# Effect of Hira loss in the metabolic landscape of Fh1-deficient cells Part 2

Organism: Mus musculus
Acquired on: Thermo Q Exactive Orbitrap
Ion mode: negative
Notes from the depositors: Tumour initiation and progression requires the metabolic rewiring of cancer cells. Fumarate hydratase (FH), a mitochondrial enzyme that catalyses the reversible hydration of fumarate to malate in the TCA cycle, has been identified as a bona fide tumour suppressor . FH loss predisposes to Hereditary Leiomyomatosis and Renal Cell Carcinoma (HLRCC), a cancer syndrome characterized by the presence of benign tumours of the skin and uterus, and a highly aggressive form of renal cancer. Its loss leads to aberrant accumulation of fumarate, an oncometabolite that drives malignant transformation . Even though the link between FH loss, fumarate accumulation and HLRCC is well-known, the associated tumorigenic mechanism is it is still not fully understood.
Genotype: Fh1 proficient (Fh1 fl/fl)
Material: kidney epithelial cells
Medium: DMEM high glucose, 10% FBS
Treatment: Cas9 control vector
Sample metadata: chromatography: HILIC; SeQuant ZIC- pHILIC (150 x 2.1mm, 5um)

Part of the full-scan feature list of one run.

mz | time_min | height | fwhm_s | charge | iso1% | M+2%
93.035 | 0.23 | 1.7e6 | 89 | - | - | -
91.022 | 0.46 | 2.3e6 | 20 | - | - | -
91.022 | 0.80 | 2.3e6 | 24 | - | - | -
101.061 | 0.95 | 7.9e6 | 48 | - | - | -
91.022 | 0.95 | 2.3e6 | 6 | - | - | -
157.123 | 1.00 | 2.5e6 | 26 | - | - | -
169.098 | 1.06 | 1.5e6 | 5 | - | - | -
885.552 | 1.17 | 2.9e6 | 9 | 1 | 50 | -
747.519 | 1.17 | 2.7e6 | 11 | 1 | 71 | 29
760.516 | 1.17 | 1.6e6 | 10 | 1 | 41 | 18
773.535 | 1.17 | 1.6e6 | 10 | 1 | 62 | -
788.547 | 1.17 | 1.5e6 | 10 | 1 | 46 | -
745.504 | 1.17 | 1.3e6 | 10 | - | - | -
771.520 | 1.17 | 1.2e6 | 10 | 1 | 70 | -
883.536 | 1.17 | 1.1e6 | 9 | 1 | 48 | -
473.283 | 1.19 | 5.8e6 | 10 | 1 | 30 | 5
746.513 | 1.19 | 1.5e6 | 14 | - | - | -
655.423 | 1.23 | 4.6e6 | 11 | 1 | 42 | 11
844.573 | 1.23 | 1.8e6 | 17 | 1 | 49 | -
816.542 | 1.23 | 1.4e6 | 17 | 1 | 55 | -
792.541 | 1.25 | 8.4e6 | 17 | 1 | 46 | 15
818.557 | 1.25 | 7.4e6 | 17 | 1 | 47 | -
820.572 | 1.25 | 6.1e6 | 19 | 1 | 46 | 15
846.588 | 1.25 | 4.2e6 | 19 | 1 | 49 | 22
790.525 | 1.25 | 4.0e6 | 17 | 1 | 44 | -
764.511 | 1.25 | 2.1e6 | 19 | 1 | 45 | -
842.557 | 1.25 | 1.5e6 | 15 | 1 | 46 | -
868.573 | 1.25 | 1.2e6 | 16 | 1 | 43 | -
778.562 | 1.25 | 1.2e6 | 19 | 1 | 44 | 10
283.265 | 1.29 | 4.4e6 | 16 | 1 | 18 | -
265.148 | 1.29 | 1.9e6 | 11 | 1 | 14 | -
255.233 | 1.31 | 5.9e6 | 14 | 1 | 18 | -
281.249 | 1.31 | 2.9e6 | 15 | 1 | 21 | -
253.218 | 1.31 | 1.4e6 | 15 | 1 | 18 | -
388.156 | 1.33 | 5.2e6 | 16 | 1 | 27 | -
251.096 | 1.33 | 2.2e6 | 7 | 1 | 11 | -
227.202 | 1.33 | 1.2e6 | 13 | 1 | 15 | -
293.176 | 1.35 | 8.1e6 | 9 | 1 | 18 | 2
277.181 | 1.35 | 4.6e6 | 10 | 1 | 19 | -
244.138 | 1.35 | 1.6e6 | 9 | 1 | 16 | -
763.562 | 1.35 | 1.3e6 | 20 | 1 | 42 | -
395.244 | 1.37 | 6.5e7 | 15 | 1 | 23 | 4
315.291 | 1.37 | 1.0e6 | 16 | 1 | 22 | -
393.229 | 1.40 | 2.3e6 | 16 | 1 | 23 | 20
353.049 | 1.40 | 1.8e6 | 9 | 1 | 22 | -
157.123 | 1.42 | 3.8e6 | 144 | - | - | -
205.160 | 1.42 | 2.7e6 | 15 | 1 | 15 | -
431.221 | 1.42 | 1.9e6 | 15 | 1 | 27 | 30
253.145 | 1.42 | 1.7e6 | 8 | 1 | 14 | -
582.342 | 1.44 | 1.4e6 | 14 | 1 | 27 | -
339.182 | 1.46 | 4.0e6 | 9 | 1 | 20 | 3
458.240 | 1.46 | 1.4e6 | 14 | 1 | 26 | -
556.326 | 1.48 | 2.0e6 | 13 | 1 | 31 | 6
165.041 | 1.48 | 1.8e6 | 9 | - | - | -
91.022 | 1.50 | 2.4e6 | 28 | 1 | 4 | -
237.125 | 1.54 | 7.2e6 | 6 | 1 | 12 | -
188.075 | 1.54 | 1.1e6 | 5 | - | - | -
129.056 | 1.56 | 2.6e7 | 5 | 1 | 7 | -
190.054 | 1.56 | 3.9e6 | 5 | 1 | 7 | -
202.109 | 1.56 | 3.6e6 | 4 | 1 | 7 | -
174.059 | 1.56 | 2.1e6 | 4 | - | - | -
160.044 | 1.56 | 1.6e6 | 5 | - | - | -
236.093 | 1.56 | 1.6e6 | 4 | - | - | -
220.065 | 1.56 | 1.2e6 | 5 | - | - | -
188.093 | 1.56 | 1.1e6 | 8 | 1 | 9 | -
183.082 | 1.58 | 1.9e8 | 8 | 1 | 10 | 1
182.076 | 1.58 | 7.6e6 | 8 | - | - | -
139.093 | 1.58 | 4.6e6 | 8 | 1 | 9 | -
178.051 | 1.58 | 2.2e6 | 9 | 1 | 8 | -
579.334 | 1.58 | 2.1e6 | 5 | 1 | 35 | 7
206.013 | 1.58 | 1.2e6 | 14 | - | - | -
367.172 | 1.60 | 3.4e6 | 9 | 1 | 17 | -
91.022 | 1.60 | 2.5e6 | 5 | - | - | -
87.045 | 1.63 | 1.3e6 | 23 | - | - | -
402.193 | 1.67 | 2.4e6 | 9 | 1 | 18 | 3
218.103 | 1.69 | 2.3e7 | 11 | 1 | 10 | 1
437.215 | 1.69 | 2.3e6 | 9 | 1 | 20 | 4
353.049 | 1.73 | 4.0e6 | 10 | 1 | 19 | 4
91.022 | 1.79 | 2.7e6 | 19 | - | - | -
169.098 | 1.82 | 1.6e6 | 27 | 1 | 9 | -
75.009 | 1.88 | 4.3e6 | 4 | - | - | -
75.009 | 1.96 | 3.8e7 | 8 | 1 | 4 | -
75.009 | 1.98 | 4.9e7 | 6 | 1 | 3 | -
91.022 | 1.98 | 2.7e6 | 88 | - | - | -
93.035 | 2.05 | 1.8e6 | 28 | - | - | -
87.045 | 2.09 | 1.3e6 | 12 | - | - | -
75.009 | 2.13 | 7.6e7 | 5 | - | - | -
75.009 | 2.21 | 8.4e7 | 16 | 1 | 3 | 1
87.045 | 2.21 | 1.3e6 | 5 | - | - | -
75.009 | 2.26 | 8.3e7 | 5 | 1 | 3 | -
93.035 | 2.26 | 1.9e6 | 13 | - | - | -
75.009 | 2.30 | 8.7e7 | 13 | 1 | 2 | -
75.009 | 2.34 | 6.3e7 | 4 | 1 | 3 | -
129.092 | 2.38 | 1.2e6 | 61 | - | - | -
143.108 | 2.47 | 2.5e6 | 127 | - | - | -
129.056 | 2.51 | 3.0e6 | 9 | 1 | 6 | -
792.541 | 2.55 | 1.2e6 | 18 | 1 | 43 | 16
820.573 | 2.55 | 1.1e6 | 18 | 1 | 45 | 15
166.054 | 2.59 | 9.8e6 | 14 | 1 | 6 | 4
239.140 | 2.59 | 1.2e6 | 30 | 1 | 14 | -
237.125 | 2.61 | 1.8e7 | 6 | 1 | 13 | 1
556.326 | 2.61 | 1.7e6 | 6 | 1 | 27 | 6
115.077 | 2.64 | 3.0e6 | 45 | - | - | -
597.305 | 2.64 | 1.7e6 | 5 | - | - | -
599.321 | 2.64 | 1.4e6 | 5 | 1 | 41 | -
621.305 | 2.64 | 1.2e6 | 6 | 1 | 29 | -
171.066 | 2.64 | 1.2e6 | 5 | - | - | -
183.082 | 2.66 | 5.3e8 | 5 | 1 | 10 | -
353.049 | 2.66 | 8.8e7 | 5 | 1 | 20 | -
182.076 | 2.66 | 2.1e7 | 5 | - | - | -
121.030 | 2.66 | 1.1e7 | 5 | 1 | 7 | -
101.061 | 2.66 | 8.9e6 | 54 | - | - | -
134.047 | 2.66 | 7.1e6 | 5 | - | - | -
178.051 | 2.66 | 6.0e6 | 5 | 1 | 11 | -
87.009 | 2.66 | 3.1e6 | 6 | - | - | -
144.012 | 2.66 | 2.7e6 | 4 | - | - | -
87.045 | 2.66 | 2.3e6 | 43 | - | - | -
121.041 | 2.66 | 2.2e6 | 5 | - | - | -
191.997 | 2.66 | 2.0e6 | 4 | - | - | -
117.056 | 2.66 | 1.8e6 | 5 | - | - | -
176.039 | 2.66 | 1.6e6 | 4 | - | - | -
85.030 | 2.66 | 1.5e6 | 5 | - | - | -
152.986 | 2.66 | 1.2e6 | 4 | - | - | -
80.965 | 2.66 | 1.1e6 | 6 | - | - | -
75.009 | 2.70 | 9.1e6 | 7 | 1 | 2 | 1
168.067 | 2.72 | 1.1e7 | 6 | 1 | 9 | -
352.157 | 2.72 | 2.5e6 | 5 | 1 | 17 | -
129.092 | 2.80 | 1.2e6 | 16 | - | - | -
89.024 | 2.93 | 1.7e6 | 9 | - | - | -
87.009 | 2.97 | 1.6e7 | 10 | 1 | 3 | 1
101.061 | 2.99 | 8.3e6 | 28 | - | - | -
218.103 | 3.01 | 3.5e7 | 11 | 1 | 10 | 1
437.215 | 3.01 | 7.9e6 | 9 | 1 | 20 | 4
93.035 | 3.01 | 1.7e6 | 28 | 1 | 9 | -
115.077 | 3.06 | 2.8e6 | 30 | - | - | -
130.051 | 3.12 | 1.4e6 | 12 | 1 | 6 | -
89.025 | 3.18 | 8.0e6 | 12 | - | - | -
89.025 | 3.25 | 1.7e7 | 11 | - | - | -
190.072 | 3.25 | 2.6e6 | 11 | 1 | 7 | -
166.018 | 3.29 | 3.3e6 | 10 | 1 | 4 | 5
134.047 | 3.29 | 1.3e6 | 11 | 1 | 5 | -
89.024 | 3.40 | 4.3e7 | 6 | 1 | 2 | -
160.062 | 3.44 | 2.7e6 | 15 | 1 | 7 | -
91.022 | 3.46 | 2.4e6 | 7 | - | - | -
112.052 | 3.46 | 2.4e6 | 10 | 1 | 4 | -
181.051 | 3.48 | 2.2e6 | 15 | 1 | 9 | -
89.024 | 3.52 | 1.3e8 | 4 | - | - | -
89.025 | 3.54 | 1.6e8 | 14 | 1 | 0 | 1
166.054 | 3.54 | 6.5e6 | 42 | - | - | -
101.061 | 3.56 | 8.3e6 | 38 | - | - | -
90.028 | 3.58 | 5.6e6 | 7 | - | - | -
129.039 | 3.58 | 1.7e6 | 6 | - | - | -
187.042 | 3.60 | 4.3e6 | 12 | 1 | 7 | -
91.022 | 3.60 | 2.2e6 | 6 | - | - | -
89.028 | 3.60 | 1.2e6 | 6 | 1 | 13 | 93
186.046 | 3.60 | 1.1e6 | 12 | - | - | -
90.028 | 3.62 | 5.2e6 | 15 | - | - | -
169.098 | 3.62 | 2.2e6 | 20 | 1 | 9 | -
87.045 | 3.62 | 1.5e6 | 19 | - | - | -
170.997 | 3.64 | 1.2e6 | 19 | - | - | -
164.072 | 3.67 | 9.7e7 | 11 | 1 | 10 | -
147.045 | 3.67 | 2.1e6 | 10 | 1 | 9 | -
217.083 | 3.67 | 1.6e6 | 13 | 1 | 8 | -
404.189 | 3.67 | 1.2e6 | 18 | 1 | 27 | -
351.133 | 3.67 | 1.1e6 | 10 | 1 | 22 | -
129.039 | 3.71 | 2.0e6 | 9 | - | - | -
408.142 | 3.71 | 1.1e6 | 10 | 1 | 25 | -
372.105 | 3.75 | 1.7e6 | 11 | 1 | 14 | -
135.066 | 3.77 | 2.2e6 | 11 | 1 | 6 | -
93.035 | 3.81 | 1.8e6 | 38 | - | - | -
129.092 | 3.81 | 1.2e6 | 96 | - | - | -
166.054 | 3.83 | 6.2e6 | 27 | - | - | -
115.077 | 3.94 | 2.7e6 | 9 | - | - | -
101.061 | 3.96 | 8.4e6 | 9 | - | - | -
87.045 | 3.98 | 1.4e6 | 23 | - | - | -
91.022 | 4.00 | 2.4e6 | 27 | - | - | -
273.076 | 4.03 | 1.6e6 | 14 | 1 | 8 | 5
146.966 | 4.05 | 3.3e6 | 18 | - | - | -
166.054 | 4.13 | 5.1e6 | 6 | - | - | -
115.077 | 4.13 | 2.9e6 | 13 | - | - | -
89.025 | 4.15 | 3.9e6 | 6 | - | - | -
91.022 | 4.19 | 2.6e6 | 9 | - | - | -
87.045 | 4.19 | 1.4e6 | 11 | - | - | -
130.087 | 4.23 | 8.7e7 | 16 | 1 | 0 | -
131.091 | 4.23 | 5.5e6 | 16 | 1 | 3 | 2
217.083 | 4.25 | 4.9e6 | 21 | 1 | 10 | 1
166.054 | 4.27 | 5.0e6 | 7 | - | - | -
111.020 | 4.27 | 1.1e6 | 6 | - | - | -
128.035 | 4.32 | 2.4e8 | 20 | 1 | 0 | 1
129.039 | 4.32 | 1.4e7 | 19 | 1 | 12 | -
257.078 | 4.32 | 6.8e6 | 14 | 1 | 11 | 1
101.061 | 4.34 | 8.4e6 | 16 | - | - | -
279.060 | 4.34 | 3.0e6 | 21 | 1 | 13 | -
115.077 | 4.34 | 3.0e6 | 83 | - | - | -
339.123 | 4.34 | 2.6e6 | 24 | 1 | 12 | 4
155.010 | 4.34 | 1.6e6 | 18 | - | - | -
87.045 | 4.34 | 1.5e6 | 6 | - | - | -
111.020 | 4.38 | 1.5e6 | 13 | 1 | 7 | -
89.025 | 4.40 | 2.9e6 | 9 | - | - | -
87.045 | 4.46 | 1.4e6 | 11 | - | - | -
91.022 | 4.48 | 2.6e6 | 11 | - | - | -
157.123 | 4.53 | 2.9e6 | 113 | - | - | -
101.061 | 4.55 | 8.4e6 | 23 | - | - | -
89.025 | 4.55 | 2.5e6 | 15 | - | - | -
93.035 | 4.55 | 1.9e6 | 14 | - | - | -
87.045 | 4.61 | 1.4e6 | 8 | - | - | -
187.072 | 4.63 | 2.4e6 | 26 | 1 | 7 | -
115.004 | 4.63 | 1.5e6 | 10 | 1 | 7 | -
146.046 | 4.65 | 3.7e7 | 26 | 1 | 6 | 1
115.004 | 4.69 | 1.3e6 | 5 | - | - | -
116.035 | 4.72 | 1.9e6 | 26 | 1 | 5 | -
87.045 | 4.74 | 1.5e6 | 156 | - | - | -
98.025 | 4.74 | 1.4e6 | 19 | - | - | -
148.044 | 4.80 | 1.5e7 | 6 | - | - | -
143.108 | 4.80 | 2.4e6 | 228 | - | - | -
189.040 | 4.86 | 2.2e6 | 20 | 1 | 7 | -
131.091 | 4.86 | 1.3e6 | 10 | - | - | -
124.991 | 4.86 | 1.3e6 | 16 | - | - | -
148.044 | 4.95 | 2.9e7 | 13 | 1 | 0 | 5
93.035 | 4.95 | 1.7e6 | 14 | - | - | -
319.077 | 4.95 | 1.2e6 | 14 | 1 | 10 | 9
101.061 | 4.97 | 8.1e6 | 10 | - | - | -
89.025 | 4.97 | 2.0e6 | 64 | - | - | -
149.047 | 4.97 | 1.7e6 | 16 | 1 | 8 | 5
94.981 | 4.97 | 1.1e6 | 92 | - | - | -
404.188 | 4.97 | 1.1e6 | 38 | 1 | 25 | -
169.098 | 4.99 | 2.2e6 | 43 | 1 | 9 | -
203.067 | 4.99 | 1.8e6 | 20 | 1 | 7 | -
101.061 | 5.09 | 7.7e6 | 10 | - | - | -
170.997 | 5.24 | 1.2e6 | 43 | 1 | 4 | -
203.083 | 5.28 | 2.1e7 | 19 | 1 | 12 | 1
414.171 | 5.28 | 2.8e6 | 19 | 1 | 20 | 3
429.155 | 5.28 | 1.4e6 | 16 | 1 | 24 | 3
407.173 | 5.28 | 1.3e6 | 14 | 1 | 25 | 4
129.092 | 5.28 | 1.2e6 | 93 | - | - | -
93.035 | 5.30 | 1.8e6 | 25 | - | - | -
121.030 | 5.30 | 1.0e6 | 165 | - | - | -
101.061 | 5.51 | 8.1e6 | 23 | 1 | 7 | -
151.026 | 5.64 | 4.5e6 | 24 | - | - | -
91.022 | 5.66 | 2.5e6 | 35 | - | - | -
93.035 | 5.75 | 1.7e6 | 25 | - | - | -
259.130 | 5.77 | 1.8e6 | 51 | - | - | -
243.062 | 5.87 | 1.5e6 | 18 | 1 | 10 | 2
101.061 | 5.89 | 8.2e6 | 13 | - | - | -
89.025 | 6.04 | 1.3e6 | 21 | - | - | -
116.072 | 6.06 | 3.6e7 | 23 | 1 | 5 | -
237.125 | 6.06 | 4.7e6 | 64 | 1 | 14 | -
94.981 | 6.12 | 1.4e6 | 66 | - | - | -
124.122 | 6.15 | 7.6e6 | 23 | 1 | 6 | 1
130.087 | 6.15 | 1.1e6 | 23 | - | - | -
166.054 | 6.23 | 6.9e6 | 171 | - | - | -
157.123 | 6.23 | 2.8e6 | 97 | - | - | -
101.061 | 6.35 | 8.2e6 | 19 | - | - | -
115.077 | 6.35 | 2.9e6 | 117 | - | - | -
89.025 | 6.38 | 1.3e6 | 16 | - | - | -
151.061 | 6.44 | 6.6e6 | 20 | 1 | 6 | -
230.987 | 6.52 | 1.6e6 | 18 | 1 | 6 | 104
129.092 | 6.59 | 1.2e6 | 19 | - | - | -
91.022 | 6.61 | 2.5e6 | 74 | - | - | -
114.056 | 6.63 | 2.2e7 | 21 | 1 | 6 | -
101.061 | 6.63 | 8.4e6 | 11 | - | - | -
80.917 | 6.63 | 2.2e6 | 23 | - | - | -
78.919 | 6.63 | 1.9e6 | 23 | - | - | -
93.035 | 6.63 | 1.7e6 | 79 | - | - | -
94.981 | 6.65 | 1.1e6 | 18 | - | - | -
89.025 | 6.69 | 1.1e6 | 18 | - | - | -
129.092 | 6.73 | 1.2e6 | 30 | - | - | -
135.030 | 6.75 | 9.3e6 | 80 | 1 | 4 | -
101.061 | 6.77 | 8.1e6 | 14 | - | - | -
101.061 | 6.94 | 8.1e6 | 69 | - | - | -
134.895 | 7.09 | 1.9e6 | 58 | - | - | -
258.982 | 7.11 | 1.1e6 | 21 | 1 | 8 | 99
96.970 | 7.30 | 7.2e6 | 14 | - | - | -
89.025 | 7.32 | 1.8e6 | 21 | - | - | -
367.106 | 7.36 | 4.0e6 | 20 | 1 | 15 | 3
89.025 | 7.40 | 2.2e6 | 6 | 1 | 5 | 88
93.035 | 7.40 | 1.4e6 | 20 | - | - | -
366.109 | 7.42 | 1.1e6 | 20 | - | - | -
179.056 | 7.46 | 5.1e6 | 25 | 1 | 8 | -
215.022 | 7.46 | 1.1e6 | 24 | - | - | -
89.024 | 7.51 | 2.2e6 | 6 | - | - | -
215.033 | 7.53 | 1.4e8 | 24 | 1 | 7 | 34
170.997 | 7.53 | 1.2e6 | 43 | - | - | -
91.022 | 7.57 | 1.7e6 | 5 | - | - | -
238.025 | 7.59 | 1.4e6 | 25 | 1 | 12 | -
383.123 | 7.59 | 1.2e6 | 20 | - | - | -
115.077 | 7.61 | 2.0e6 | 10 | - | - | -
92.928 | 7.63 | 1.3e6 | 11 | - | - | -
91.022 | 7.65 | 1.6e6 | 29 | - | - | -
93.035 | 7.65 | 1.2e6 | 26 | - | - | -
180.067 | 7.67 | 2.8e7 | 25 | 1 | 10 | 1
94.925 | 7.67 | 1.1e6 | 8 | - | - | -
246.057 | 7.69 | 8.6e6 | 45 | 1 | 8 | 39
216.043 | 7.69 | 5.7e6 | 20 | - | - | -
196.065 | 7.69 | 1.1e6 | 49 | 1 | 7 | -
218.040 | 7.71 | 2.2e6 | 20 | - | - | -
169.098 | 7.76 | 2.7e6 | 28 | - | - | -
89.024 | 7.76 | 1.5e6 | 15 | - | - | -
94.925 | 7.76 | 1.2e6 | 25 | - | - | -
96.970 | 7.78 | 1.6e7 | 31 | - | - | -
92.928 | 7.82 | 1.6e6 | 15 | - | - | -
98.967 | 7.84 | 6.2e6 | 36 | - | - | -
193.013 | 7.86 | 1.4e6 | 14 | 1 | 5 | 28
157.037 | 7.88 | 9.8e6 | 14 | 1 | 5 | 1
89.024 | 7.97 | 1.3e6 | 5 | - | - | -
215.033 | 8.09 | 4.7e6 | 5 | - | - | -
96.970 | 8.11 | 1.8e7 | 9 | - | - | -
89.024 | 8.13 | 1.4e6 | 8 | - | - | -
91.022 | 8.15 | 1.1e6 | 10 | - | - | -
96.970 | 8.26 | 2.0e7 | 11 | 1 | 1 | 38
128.035 | 8.26 | 1.1e7 | 35 | 1 | 6 | 1
117.019 | 8.26 | 3.8e6 | 30 | 1 | 4 | -
217.048 | 8.30 | 1.7e8 | 19 | 1 | 7 | 34
287.052 | 8.30 | 3.5e6 | 6 | 1 | 12 | -
92.928 | 8.30 | 1.4e6 | 23 | - | - | -
89.025 | 8.32 | 1.8e6 | 15 | - | - | -
181.072 | 8.34 | 4.4e7 | 15 | 1 | 7 | 1
93.035 | 8.34 | 1.6e6 | 8 | - | - | -
91.022 | 8.37 | 2.2e6 | 8 | - | - | -
129.092 | 8.37 | 1.1e6 | 9 | - | - | -
283.264 | 8.37 | 1.1e6 | 44 | 1 | 18 | -
135.030 | 8.39 | 3.1e6 | 10 | 1 | 4 | 4
134.895 | 8.39 | 1.8e6 | 19 | - | - | -
370.141 | 8.39 | 1.3e6 | 16 | - | - | -
166.054 | 8.41 | 4.7e6 | 9 | - | - | -
115.077 | 8.41 | 2.7e6 | 14 | - | - | -
371.137 | 8.43 | 5.2e6 | 16 | 1 | 14 | 3
211.002 | 8.43 | 1.6e6 | 10 | 1 | 5 | -
157.123 | 8.47 | 2.9e6 | 423 | - | - | -
91.022 | 8.51 | 2.6e6 | 53 | - | - | -
167.021 | 8.53 | 4.9e6 | 11 | 1 | 5 | 1
165.040 | 8.62 | 2.5e6 | 19 | 1 | 6 | -
129.092 | 8.66 | 1.2e6 | 32 | - | - | -
101.061 | 8.68 | 8.0e6 | 14 | - | - | -
166.054 | 8.68 | 7.1e6 | 68 | - | - | -
87.045 | 8.70 | 1.4e6 | 38 | - | - | -
89.025 | 8.77 | 1.6e6 | 19 | - | - | -
245.114 | 8.79 | 4.7e6 | 13 | 1 | 12 | 2
96.970 | 8.83 | 1.6e6 | 21 | - | - | -
369.121 | 8.85 | 1.7e6 | 25 | 1 | 12 | -
245.043 | 8.89 | 2.0e7 | 13 | 1 | 7 | 2
89.025 | 8.89 | 3.5e6 | 8 | - | - | -
93.035 | 8.93 | 1.8e6 | 44 | - | - | -
87.045 | 8.93 | 1.3e6 | 5 | - | - | -
101.024 | 8.95 | 1.7e6 | 9 | - | - | -
275.054 | 8.98 | 1.1e6 | 21 | 1 | 9 | 33
89.024 | 9.00 | 5.5e6 | 6 | - | - | -
349.162 | 9.02 | 3.1e6 | 36 | 1 | 15 | 2
71.014 | 9.02 | 1.7e6 | 8 | - | - | -
87.045 | 9.02 | 1.3e6 | 8 | - | - | -
101.024 | 9.04 | 2.3e6 | 10 | - | - | -
87.009 | 9.04 | 1.1e6 | 9 | 1 | 5 | -
217.030 | 9.06 | 1.7e7 | 39 | 1 | 6 | 1
216.036 | 9.06 | 3.3e6 | 37 | 1 | 13 | 33
94.981 | 9.06 | 1.2e6 | 53 | - | - | -
169.098 | 9.08 | 1.8e6 | 41 | - | - | -
359.120 | 9.10 | 5.3e6 | 19 | - | - | -
119.035 | 9.10 | 2.2e6 | 20 | - | - | -
143.035 | 9.10 | 1.4e6 | 24 | - | - | -
191.067 | 9.10 | 1.3e6 | 15 | 1 | 7 | -
101.024 | 9.12 | 2.2e6 | 4 | - | - | -
390.145 | 9.12 | 1.4e6 | 39 | 1 | 17 | 6
143.108 | 9.16 | 2.4e6 | 93 | - | - | -
121.030 | 9.16 | 1.2e6 | 69 | - | - | -
89.024 | 9.18 | 5.2e6 | 10 | - | - | -
211.084 | 9.20 | 1.2e6 | 15 | - | - | -
94.981 | 9.20 | 1.1e6 | 15 | - | - | -
215.033 | 9.22 | 5.2e7 | 39 | - | - | -
118.051 | 9.27 | 1.0e8 | 16 | 1 | 4 | -
195.051 | 9.27 | 6.1e7 | 16 | 1 | 6 | 1
259.091 | 9.27 | 3.3e6 | 12 | 1 | 9 | -
329.139 | 9.27 | 2.7e6 | 15 | - | - | -
131.046 | 9.27 | 2.4e6 | 17 | 1 | 5 | -
242.052 | 9.27 | 1.8e6 | 40 | - | - | -
87.045 | 9.27 | 1.4e6 | 24 | - | - | -
383.101 | 9.27 | 1.1e6 | 22 | 1 | 18 | -
298.115 | 9.29 | 1.1e8 | 19 | 1 | 11 | 2
311.110 | 9.29 | 2.2e6 | 17 | 1 | 15 | -
85.030 | 9.29 | 1.1e6 | 22 | - | - | -
89.024 | 9.35 | 6.7e6 | 12 | - | - | -
87.009 | 9.35 | 1.2e6 | 37 | - | - | -
71.014 | 9.37 | 2.0e6 | 15 | 1 | 5 | -
367.106 | 9.39 | 9.0e6 | 31 | 1 | 12 | 3
366.109 | 9.39 | 2.3e6 | 34 | - | - | -
417.188 | 9.39 | 1.5e6 | 45 | 1 | 26 | -
113.025 | 9.41 | 4.3e6 | 27 | 1 | 8 | -
119.035 | 9.41 | 2.7e6 | 27 | 1 | 5 | -
161.046 | 9.41 | 2.6e6 | 50 | 1 | 7 | -
143.035 | 9.41 | 1.8e6 | 24 | 1 | 7 | -
170.997 | 9.41 | 1.6e6 | 61 | - | - | -
547.169 | 9.41 | 1.5e6 | 31 | 1 | 26 | 9
280.104 | 9.41 | 1.2e6 | 17 | 1 | 12 | -
179.056 | 9.43 | 1.1e7 | 39 | 1 | 7 | -
101.061 | 9.43 | 8.1e6 | 70 | - | - | -
89.024 | 9.43 | 7.3e6 | 14 | 1 | 3 | 32
101.024 | 9.43 | 3.0e6 | 29 | 1 | 5 | -
93.035 | 9.43 | 1.7e6 | 29 | - | - | -
347.103 | 9.43 | 1.5e6 | 14 | 1 | 17 | -
310.115 | 9.45 | 1.1e6 | 7 | 1 | 8 | -
308.099 | 9.47 | 2.5e6 | 11 | 1 | 13 | 3
